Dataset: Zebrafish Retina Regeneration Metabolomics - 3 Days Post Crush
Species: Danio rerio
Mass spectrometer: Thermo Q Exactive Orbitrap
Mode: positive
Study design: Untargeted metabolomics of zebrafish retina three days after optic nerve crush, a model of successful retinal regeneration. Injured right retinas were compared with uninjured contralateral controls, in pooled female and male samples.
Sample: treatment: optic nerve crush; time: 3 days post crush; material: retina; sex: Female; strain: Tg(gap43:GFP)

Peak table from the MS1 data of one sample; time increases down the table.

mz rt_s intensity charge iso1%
789.513 271 1.9e5 - -
389.253 272 1.1e6 3 79
118.065 272 8.1e5 - -
90.092 272 6.6e5 - -
205.091 272 5.7e5 - -
189.997 272 5.6e5 - -
583.377 272 4.5e5 - -
148.133 272 3.0e5 - -
336.053 272 2.3e5 - -
290.160 272 2.3e5 - -
150.103 272 2.1e5 - -
448.050 272 1.8e5 - -
254.161 273 3.1e6 - -
130.065 273 6.2e5 - -
117.057 273 4.8e5 - -
158.117 273 4.4e5 - -
189.068 273 3.8e5 - -
175.071 273 2.9e5 - -
166.134 273 2.9e5 - -
446.053 273 2.7e5 - -
174.972 273 2.3e5 - -
713.066 273 2.2e5 - -
444.056 273 2.1e5 - -
159.092 274 2.4e6 1 13
146.060 274 2.4e6 1 11
132.081 274 1.3e6 1 13
144.081 274 9.9e5 - -
203.081 274 4.7e5 - -
143.073 274 4.0e5 - -
290.189 274 3.7e5 - -
170.060 274 3.6e5 - -
340.047 274 2.6e5 - -
302.150 274 2.3e5 - -
715.063 274 2.3e5 - -
319.126 274 2.1e5 - -
310.122 274 1.9e5 - -
499.056 274 1.8e5 - -
483.646 275 1.2e6 3 89
118.065 275 1.0e6 - -
151.006 275 8.1e5 - -
